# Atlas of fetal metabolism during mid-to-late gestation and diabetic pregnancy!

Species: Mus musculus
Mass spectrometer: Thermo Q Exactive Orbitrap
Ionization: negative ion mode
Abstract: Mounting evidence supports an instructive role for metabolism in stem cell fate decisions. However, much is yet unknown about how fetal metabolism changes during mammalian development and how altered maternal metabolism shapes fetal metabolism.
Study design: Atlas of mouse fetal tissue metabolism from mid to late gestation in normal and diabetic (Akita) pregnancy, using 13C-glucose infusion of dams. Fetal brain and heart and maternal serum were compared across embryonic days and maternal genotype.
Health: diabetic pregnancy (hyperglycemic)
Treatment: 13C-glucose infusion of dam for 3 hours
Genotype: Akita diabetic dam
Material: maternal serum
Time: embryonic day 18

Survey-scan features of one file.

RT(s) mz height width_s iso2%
171 182.9775 4.1e4 38 -
171 188.9379 3.0e4 63 -
171 169.0161 2.3e4 29 -
171 193.0603 2.3e4 29 -
174 199.0597 1.5e5 22 -
174 155.0697 1.2e5 25 -
174 182.9558 9.0e4 38 -
174 284.0843 8.6e4 54 -
174 154.0619 7.7e4 19 -
174 138.0544 5.9e4 53 -
174 151.0149 3.5e4 47 -
174 182.9453 3.4e4 38 -
174 275.0486 2.7e4 28 -
174 222.0427 2.2e4 35 -
174 110.0231 1.9e4 67 -
177 353.0645 3.6e5 29 -
177 124.9743 9.7e4 28 -
177 119.0697 8.8e4 35 -
177 124.9850 6.0e4 32 -
177 137.0340 5.3e4 82 -
177 125.0065 5.0e4 22 -
177 243.1337 4.8e4 116 -
177 224.0316 4.7e4 32 -
177 255.0874 3.6e4 51 -
177 413.1367 3.5e4 32 -
177 166.9558 2.4e4 54 -
180 298.9553 1.6e5 44 -
180 227.0660 1.4e5 38 -
180 289.1012 6.6e4 57 -
180 186.0546 6.3e4 54 -
180 341.1008 4.9e4 29 -
180 232.1178 4.2e4 73 -
180 103.0255 4.0e4 22 -
180 445.0761 3.4e4 32 -
180 277.1181 3.2e4 63 -
180 204.0539 3.1e4 19 -
180 326.1054 2.9e4 44 -
180 153.0307 2.5e4 35 -
180 290.0280 2.2e4 32 -
180 86.0313 2.0e4 25 -
180 246.0065 1.9e4 19 -
180 124.0388 1.7e4 54 -
184 133.9901 4.0e5 35 -
184 233.0112 1.1e5 38 -
184 122.9659 6.1e4 110 -
184 285.0878 5.2e4 51 -
184 152.0448 4.7e4 48 -
184 197.9618 4.2e4 25 -
184 203.9957 4.0e4 47 -
184 261.0870 3.9e4 53 -
184 158.0443 2.9e4 51 -
184 352.0457 2.9e4 19 -
184 182.9796 2.8e4 19 -
184 287.0946 2.2e4 32 -
184 192.0320 2.1e4 32 -
187 227.9959 2.7e5 35 -
187 226.0472 1.7e5 32 -
187 344.1003 9.0e4 28 -
187 204.0976 6.9e4 29 -
187 286.0912 5.3e4 51 -
187 204.0552 4.9e4 32 -
187 103.0419 3.4e4 13 -
187 376.9322 2.8e4 38 -
187 281.0880 2.7e4 41 -
187 290.0619 2.6e4 19 -
187 136.0388 2.5e4 51 -
187 145.0125 1.9e4 29 -
190 217.0024 3.0e5 44 32
190 203.0006 1.5e5 32 -
190 182.9905 1.2e5 45 -
190 415.1526 9.7e4 32 -
190 158.0595 6.1e4 41 -
190 172.0600 5.9e4 107 -
190 167.0444 5.8e4 54 -
190 432.1390 5.4e4 22 -
190 266.0399 4.1e4 25 -
190 353.1954 3.9e4 54 -
190 247.0017 3.8e4 38 -
190 114.0181 3.4e4 70 -
190 409.1387 3.4e4 22 -
190 220.9349 3.4e4 73 -
190 135.9434 3.0e4 95 -
190 393.1084 2.3e4 16 -
190 210.0872 2.2e4 32 -
190 215.0549 1.9e4 19 -
190 257.9235 1.9e4 48 -
193 222.0758 4.6e5 51 -
193 215.1023 1.6e5 54 -
193 182.8964 1.3e5 16 -
193 252.0866 1.2e5 51 -
193 349.0007 1.2e5 22 -
193 184.9665 6.5e4 69 -
193 203.9880 6.0e4 22 -
193 276.9304 4.8e4 95 -
193 378.0302 4.6e4 25 -
193 298.9123 4.2e4 76 -
193 163.0699 4.1e4 54 -
193 149.0452 3.9e4 51 -
193 186.0391 3.3e4 45 -
193 204.0730 3.2e4 25 -
